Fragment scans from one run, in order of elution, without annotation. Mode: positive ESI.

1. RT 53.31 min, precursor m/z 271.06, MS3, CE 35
• 121.0565 : 2
• 144.9373 : 6
• 148.9289 : 23
• 152.9155 : 42
• 159.0326 : 9
• 168.9239 : 3
• 187.0734 : 6
• 197.0423 : 3
• 203.0957 : 5
• 215.1243 : 100
• 225.0550 : 11
• 229.0423 : 8
• 243.0198 : 44
• 253.0422 : 24

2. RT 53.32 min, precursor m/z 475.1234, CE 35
• 271.0819 : 100

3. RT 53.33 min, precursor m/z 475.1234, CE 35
• 271.0843 : 70
• 272.0922 : 100

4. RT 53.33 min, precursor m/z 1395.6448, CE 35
• 873.8428 : 100
• 1102.6938 : 72
• 1364.4189 : 65

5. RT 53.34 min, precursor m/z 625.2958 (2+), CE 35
• 178.0854 : 34
• 288.8604 : 24
• 463.4226 : 45
• 482.6793 : 38
• 508.2787 : 41
• 516.4647 : 23
• 521.4726 : 34
• 523.4724 : 32
• 524.1752 : 30
• 565.5504 : 21
• 581.2590 : 33
• 593.2232 : 21
• 603.3978 : 33
• 607.4190 : 100

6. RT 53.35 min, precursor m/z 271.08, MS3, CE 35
• 145.0371 : 7
• 148.9342 : 32
• 152.9712 : 44
• 159.0081 : 11
• 186.8551 : 4
• 197.0391 : 5
• 203.0845 : 4
• 215.0316 : 100
• 225.0321 : 13
• 227.0117 : 3
• 229.1561 : 7
• 243.1113 : 46
• 253.0174 : 30

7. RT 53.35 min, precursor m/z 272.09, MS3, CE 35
• 144.9780 : 8
• 145.8251 : 4
• 148.9076 : 19
• 149.9559 : 17
• 153.0045 : 19
• 154.0078 : 26
• 159.9800 : 6
• 198.1176 : 7
• 215.0585 : 22
• 216.0971 : 100
• 226.1828 : 16
• 228.1058 : 4
• 244.1847 : 45
• 254.0725 : 37

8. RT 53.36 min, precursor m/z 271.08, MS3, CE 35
• 144.9544 : 11
• 149.0166 : 40
• 150.0373 : 7
• 152.9918 : 73
• 154.0611 : 13
• 159.0339 : 12
• 159.9927 : 6
• 215.0645 : 100
• 216.0335 : 42
• 224.9052 : 8
• 243.0967 : 56
• 244.1424 : 28
• 253.2749 : 22
• 254.2051 : 27

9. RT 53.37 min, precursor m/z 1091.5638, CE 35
• 589.3046 : 35
• 685.7294 : 87
• 730.2877 : 37
• 731.4395 : 35
• 765.2889 : 75
• 783.5325 : 57
• 807.4688 : 17
• 850.8248 : 49
• 864.5991 : 88
• 886.2844 : 81
• 982.1833 : 100

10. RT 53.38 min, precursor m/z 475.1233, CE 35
• 271.1252 : 100
• 272.1075 : 36

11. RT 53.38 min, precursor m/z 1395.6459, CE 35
• 535.7606 : 63
• 930.5625 : 100

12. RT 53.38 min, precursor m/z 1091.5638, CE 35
• 423.9316 : 100
• 460.2311 : 52
• 460.9272 : 18
• 581.4387 : 16
• 599.2489 : 39
• 685.0148 : 30
• 722.1630 : 63
• 731.3170 : 52
• 816.2983 : 50
• 874.1204 : 90
• 929.2928 : 28
• 936.1550 : 13
• 999.8160 : 50
• 1056.7169 : 24

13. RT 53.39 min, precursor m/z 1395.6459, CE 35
• 401.0482 : 79
• 1000.2871 : 90
• 1034.2498 : 36
• 1147.3102 : 100
• 1183.2581 : 85
• 1310.4819 : 33

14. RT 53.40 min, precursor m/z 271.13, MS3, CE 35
• 144.9505 : 19
• 148.9394 : 36
• 149.9592 : 12
• 152.9560 : 69
• 153.9748 : 10
• 159.0107 : 13
• 186.9532 : 10
• 214.9982 : 100
• 216.1087 : 32
• 225.0051 : 16
• 243.0622 : 50
• 244.2307 : 15
• 253.1329 : 24
• 254.1288 : 16

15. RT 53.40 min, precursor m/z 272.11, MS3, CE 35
• 144.8608 : 4
• 148.8897 : 27
• 150.0456 : 26
• 152.8969 : 20
• 153.9631 : 16
• 160.0578 : 6
• 182.2024 : 4
• 188.0143 : 11
• 215.0247 : 27
• 216.1242 : 100
• 226.2221 : 10
• 230.1756 : 7
• 244.0593 : 59
• 253.9759 : 33

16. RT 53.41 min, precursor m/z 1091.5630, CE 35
• 441.3762 : 39
• 496.5428 : 31
• 555.5189 : 17
• 573.5955 : 4
• 581.1111 : 8
• 599.5623 : 23
• 729.4261 : 14
• 731.6286 : 13
• 879.9832 : 29
• 939.3562 : 10
• 981.1754 : 13
• 1004.1232 : 100
• 1022.3616 : 42
• 1045.1910 : 9

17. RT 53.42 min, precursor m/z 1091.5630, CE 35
• 400.0623 : 17
• 581.5759 : 68
• 649.2928 : 35
• 671.5225 : 100
• 784.2856 : 74
• 855.8987 : 67
• 888.8409 : 52
• 930.3872 : 27
• 975.3541 : 31

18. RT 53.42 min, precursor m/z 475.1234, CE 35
• 271.1499 : 100
• 272.0943 : 99

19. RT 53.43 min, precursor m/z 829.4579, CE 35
• 365.2957 : 6
• 397.1679 : 5
• 407.2153 : 11
• 419.4729 : 11
• 425.4739 : 18
• 427.1376 : 5
• 437.3625 : 48
• 455.3129 : 81
• 473.2972 : 100
• 595.3952 : 47
• 613.3337 : 48
• 631.3079 : 87
• 649.1240 : 24
• 780.2391 : 8

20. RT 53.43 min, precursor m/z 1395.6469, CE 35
• 892.3027 : 68
• 1017.4009 : 100

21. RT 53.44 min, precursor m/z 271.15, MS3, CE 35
• 145.0934 : 8
• 148.9901 : 48
• 150.0598 : 12
• 153.0019 : 59
• 153.9092 : 20
• 159.0606 : 14
• 188.0775 : 11
• 215.0833 : 100
• 216.1050 : 79
• 225.9729 : 13
• 243.1248 : 42
• 244.1470 : 46
• 252.9991 : 15
• 254.0405 : 29

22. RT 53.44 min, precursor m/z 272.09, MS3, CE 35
• 146.1302 : 7
• 148.4518 : 10
• 149.1815 : 16
• 149.9551 : 27
• 152.9619 : 37
• 154.0410 : 34
• 159.9948 : 14
• 202.1487 : 6
• 204.1061 : 11
• 215.0156 : 19
• 216.1242 : 100
• 226.0838 : 7
• 244.0914 : 50
• 254.0564 : 28

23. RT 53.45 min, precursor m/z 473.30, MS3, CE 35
• 189.3430 : 14
• 207.3746 : 17
• 271.2295 : 33
• 277.0272 : 10
• 285.4428 : 8
• 318.3132 : 26
• 359.2350 : 21
• 407.1946 : 17
• 415.0501 : 32
• 419.5860 : 27
• 425.4764 : 21
• 437.5402 : 34
• 443.4259 : 14
• 455.3468 : 100

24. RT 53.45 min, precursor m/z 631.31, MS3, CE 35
• 316.5706 : 4
• 323.1395 : 17
• 406.7594 : 16
• 407.4841 : 14
• 437.2509 : 17
• 455.2924 : 28
• 473.2934 : 15
• 567.2900 : 12
• 577.5272 : 13
• 595.5051 : 55
• 601.2597 : 5
• 613.4064 : 100

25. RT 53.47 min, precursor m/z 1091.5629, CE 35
• 581.3895 : 22
• 695.7853 : 33
• 767.2034 : 63
• 930.7817 : 100
• 1028.2471 : 21
• 1040.5114 : 53
• 1047.6052 : 62

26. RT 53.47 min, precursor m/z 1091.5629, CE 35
• 423.4802 : 100
• 441.3575 : 11
• 555.0243 : 13
• 563.3632 : 21
• 581.3138 : 92
• 599.5320 : 71
• 676.7153 : 14
• 731.5258 : 97
• 749.4520 : 20
• 769.3752 : 11
• 929.4475 : 71
• 1003.0636 : 32
• 1033.1018 : 41
• 1035.2046 : 18

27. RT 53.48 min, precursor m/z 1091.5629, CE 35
• 472.4603 : 8
• 530.8611 : 22
• 583.5502 : 47
• 683.7723 : 24
• 686.4200 : 13
• 899.2786 : 37
• 917.8853 : 100
• 921.0765 : 19

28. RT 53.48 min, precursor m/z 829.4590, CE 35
• 351.1382 : 4
• 397.3325 : 7
• 407.4070 : 4
• 419.4217 : 14
• 425.3798 : 22
• 437.3395 : 78
• 455.3190 : 82
• 472.7885 : 11
• 473.4479 : 77
• 577.4178 : 5
• 595.3621 : 36
• 613.4316 : 63
• 631.2843 : 100
• 649.0364 : 34

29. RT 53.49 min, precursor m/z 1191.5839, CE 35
• 341.2527 : 10
• 416.8862 : 22
• 564.8846 : 10
• 667.1592 : 33
• 802.4257 : 18
• 1079.9934 : 68
• 1164.6737 : 100

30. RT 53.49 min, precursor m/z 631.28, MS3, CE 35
• 200.8351 : 21
• 279.1169 : 16
• 299.1359 : 13
• 322.8904 : 13
• 361.4896 : 10
• 401.5302 : 20
• 437.2868 : 51
• 455.6259 : 64
• 488.9610 : 69
• 564.9702 : 20
• 613.4584 : 100

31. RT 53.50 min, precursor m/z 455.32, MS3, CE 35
• 173.1927 : 14
• 175.4087 : 58
• 217.2240 : 14
• 218.9780 : 22
• 231.3067 : 19
• 233.1210 : 38
• 255.1845 : 27
• 261.2612 : 15
• 269.3977 : 36
• 397.4964 : 30
• 407.4026 : 16
• 419.4557 : 33
• 425.3900 : 17
• 437.4592 : 100

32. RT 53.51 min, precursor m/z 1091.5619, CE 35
• 586.0769 : 8
• 785.3935 : 15
• 796.8617 : 21
• 802.4980 : 14
• 1016.6072 : 100
• 1074.9424 : 31
• 1084.7836 : 13

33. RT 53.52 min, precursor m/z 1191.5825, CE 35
• 464.7673 : 22
• 599.5353 : 36
• 676.5566 : 35
• 709.5223 : 22
• 901.3798 : 18
• 950.0339 : 100
• 1030.6704 : 46
• 1145.2297 : 31
• 1155.2571 : 71

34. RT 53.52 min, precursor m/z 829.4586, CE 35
• 338.8713 : 4
• 397.2117 : 8
• 419.4305 : 17
• 425.3376 : 18
• 437.3081 : 62
• 454.7939 : 5
• 455.3956 : 61
• 473.3256 : 100
• 595.3514 : 32
• 613.2819 : 51
• 631.2724 : 73
• 648.8704 : 19
• 649.5703 : 6
• 811.1562 : 5

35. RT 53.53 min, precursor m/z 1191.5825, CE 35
• 439.5142 : 31
• 637.4365 : 14
• 752.4105 : 20
• 756.4257 : 57
• 775.9348 : 82
• 947.2632 : 15
• 1097.1404 : 63
• 1122.8944 : 20
• 1123.9757 : 24
• 1150.4497 : 100

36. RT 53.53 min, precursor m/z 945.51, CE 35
• 379.4529 : 8
• 405.7104 : 20
• 421.2838 : 33
• 423.4078 : 6
• 439.2072 : 85
• 457.3358 : 42
• 499.1936 : 9
• 553.3696 : 16
• 589.4106 : 14
• 597.4137 : 11
• 615.2679 : 100
• 633.2493 : 16
• 747.1959 : 20
• 850.1165 : 5

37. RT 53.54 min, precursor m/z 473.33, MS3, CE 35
• 209.0272 : 9
• 213.1327 : 22
• 216.8218 : 21
• 221.3170 : 7
• 269.4195 : 17
• 301.3899 : 16
• 378.9771 : 13
• 389.2964 : 6
• 407.3991 : 12
• 419.6521 : 8
• 425.8227 : 39
• 437.3858 : 100
• 443.3068 : 18
• 455.4793 : 99

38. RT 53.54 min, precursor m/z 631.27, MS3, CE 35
• 213.1405 : 25
• 215.4004 : 40
• 317.1910 : 30
• 319.2366 : 9
• 351.3305 : 48
• 405.3527 : 27
• 433.2670 : 18
• 437.4203 : 65
• 455.5365 : 64
• 547.4912 : 13
• 573.3431 : 35
• 577.6744 : 14
• 595.6157 : 65
• 613.4104 : 100

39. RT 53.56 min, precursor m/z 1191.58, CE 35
• 519.5962 : 100
• 582.2618 : 42
• 586.4786 : 46
• 978.8920 : 28

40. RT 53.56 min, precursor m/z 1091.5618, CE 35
• 294.2751 : 38
• 490.1373 : 56
• 734.5072 : 90
• 825.5096 : 44
• 850.1743 : 32
• 942.4501 : 95
• 1045.0696 : 100

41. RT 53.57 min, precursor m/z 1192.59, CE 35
• 615.5858 : 29
• 747.2216 : 41
• 842.4673 : 100
• 850.4626 : 11
• 887.1083 : 28
• 1129.7327 : 32
• 1156.7667 : 25

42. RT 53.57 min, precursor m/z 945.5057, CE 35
• 283.3148 : 13
• 403.1066 : 7
• 421.5182 : 46
• 423.2570 : 14
• 439.5025 : 72
• 457.3003 : 31
• 571.2320 : 36
• 579.0092 : 7
• 597.3260 : 47
• 615.2432 : 100
• 639.1556 : 15
• 685.3589 : 7
• 772.2817 : 9
• 830.3125 : 13

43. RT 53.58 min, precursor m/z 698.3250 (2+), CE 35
• 205.4321 : 80
• 278.9490 : 65
• 325.9064 : 22
• 490.1779 : 66
• 532.6268 : 37
• 557.1241 : 44
• 574.2568 : 34
• 596.5675 : 36
• 600.4627 : 100
• 609.5099 : 38
• 661.1014 : 42
• 680.2206 : 35
• 793.4885 : 66
• 920.3015 : 73

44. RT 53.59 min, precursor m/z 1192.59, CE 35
• 421.4689 : 52
• 439.7033 : 63
• 624.1412 : 19
• 832.7064 : 32
• 849.0502 : 19
• 957.1511 : 85
• 1129.9036 : 50
• 1156.4077 : 16
• 1169.8325 : 100

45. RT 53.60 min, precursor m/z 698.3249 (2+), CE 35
• 461.7784 : 26
• 530.0652 : 10
• 542.3577 : 18
• 631.9412 : 100
• 638.4763 : 26
• 648.6298 : 74
• 654.1273 : 35
• 662.3950 : 30
• 770.9756 : 54
• 772.4725 : 43
• 868.3394 : 12
• 906.9123 : 12
• 1061.4849 : 34

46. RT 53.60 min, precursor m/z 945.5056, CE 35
• 363.2642 : 9
• 421.4250 : 57
• 439.2293 : 81
• 457.3428 : 35
• 552.8334 : 14
• 553.4473 : 15
• 571.5518 : 13
• 579.4883 : 20
• 597.2018 : 37
• 615.2615 : 100
• 633.2778 : 14
• 729.4437 : 10
• 733.6451 : 10
• 747.1971 : 11

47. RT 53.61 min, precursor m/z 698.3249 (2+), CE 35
• 480.0029 : 34
• 495.3020 : 26
• 589.3582 : 55
• 594.1790 : 52
• 652.3533 : 61
• 679.0458 : 41
• 680.2104 : 84
• 681.2541 : 33
• 682.5927 : 23
• 926.6243 : 44
• 974.5386 : 25
• 975.2481 : 100
• 988.9346 : 34
• 1347.4615 : 20

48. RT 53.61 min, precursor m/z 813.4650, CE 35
• 350.9719 : 5
• 363.2812 : 5
• 381.4172 : 11
• 421.3642 : 17
• 427.1088 : 5
• 428.4749 : 5
• 439.4554 : 57
• 457.3288 : 75
• 474.3721 : 5
• 557.2439 : 5
• 597.2042 : 11
• 615.3580 : 100
• 633.0690 : 17
• 747.2993 : 14

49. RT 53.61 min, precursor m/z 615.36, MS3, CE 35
• 191.1228 : 16
• 241.3519 : 62
• 299.5899 : 68
• 333.4874 : 35
• 424.4745 : 19
• 456.7401 : 100
• 457.6522 : 28
• 579.5918 : 47
• 597.1932 : 17

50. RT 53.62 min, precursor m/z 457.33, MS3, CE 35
• 187.1141 : 7
• 193.0388 : 4
• 219.3159 : 4
• 228.9992 : 4
• 232.9394 : 5
• 251.1058 : 5
• 261.2406 : 8
• 267.4881 : 15
• 281.1317 : 12
• 299.3879 : 8
• 403.4764 : 10
• 421.4182 : 25
• 439.3107 : 100
• 444.4138 : 6

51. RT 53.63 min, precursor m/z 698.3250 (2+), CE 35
• 601.2950 : 100

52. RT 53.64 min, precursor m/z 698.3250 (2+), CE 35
• 207.2228 : 64
• 369.3232 : 33
• 481.3774 : 9
• 543.2722 : 20
• 579.8168 : 55
• 617.5804 : 42
• 666.1414 : 48
• 680.0290 : 67
• 858.9589 : 75
• 943.0728 : 66
• 975.1780 : 100
• 1089.9221 : 33

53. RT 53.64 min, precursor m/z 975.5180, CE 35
• 439.3715 : 100
• 565.8182 : 51
• 813.0686 : 57
• 895.0524 : 91
• 945.4512 : 81

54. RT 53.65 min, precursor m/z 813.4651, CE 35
• 364.7786 : 10
• 381.3623 : 6
• 421.2434 : 42
• 439.3088 : 87
• 457.4214 : 97
• 474.8522 : 13
• 487.3449 : 8
• 537.7244 : 4
• 579.4189 : 12
• 597.2872 : 30
• 615.4917 : 100
• 631.9373 : 7
• 633.1502 : 34
• 777.4789 : 8

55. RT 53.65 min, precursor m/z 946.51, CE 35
• 421.4464 : 74
• 422.3832 : 71
• 440.3744 : 73
• 456.9478 : 36
• 458.3051 : 46
• 517.4597 : 27
• 572.5817 : 76
• 580.5707 : 43
• 589.4440 : 50
• 598.5018 : 33
• 615.5406 : 100
• 616.4636 : 57
• 672.2913 : 29
• 869.4323 : 30

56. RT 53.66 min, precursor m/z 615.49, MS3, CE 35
• 175.0382 : 13
• 205.2094 : 5
• 245.5126 : 8
• 305.1515 : 38
• 343.5715 : 10
• 363.4017 : 11
• 379.3422 : 13
• 421.2954 : 27
• 439.3414 : 43
• 505.2061 : 17
• 511.7054 : 5
• 579.4223 : 49
• 597.2514 : 100

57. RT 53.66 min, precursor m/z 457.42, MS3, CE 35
• 163.1058 : 29
• 225.1064 : 13
• 245.1349 : 8
• 287.2039 : 10
• 299.3493 : 26
• 303.6497 : 54
• 391.4164 : 17
• 439.3973 : 100

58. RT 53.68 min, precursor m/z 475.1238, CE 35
• 271.1028 : 100

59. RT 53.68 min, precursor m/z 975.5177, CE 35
• 457.4268 : 11
• 519.4346 : 10
• 579.3431 : 45
• 583.4638 : 46
• 597.5049 : 100
• 615.2540 : 71
• 619.6500 : 64
• 633.4140 : 52
• 707.5999 : 22
• 714.6531 : 15
• 771.2121 : 47
• 877.2512 : 13
• 947.1159 : 97

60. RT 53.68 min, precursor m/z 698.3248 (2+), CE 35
• 527.2439 : 40
• 567.8985 : 100
• 594.7545 : 75
• 596.3537 : 28
• 633.0519 : 21
• 653.3692 : 41
• 654.5432 : 20
• 662.0007 : 13
• 680.1759 : 74
• 829.2182 : 41
• 896.6307 : 39
• 975.2847 : 15
• 1039.5924 : 39
• 1086.9824 : 36

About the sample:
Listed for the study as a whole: food metagenome, blank sample
Instrument: LTQ-FT (Thermo Fisher Scientific)
Sample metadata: organism: food metagenome; food: Tofu
Title: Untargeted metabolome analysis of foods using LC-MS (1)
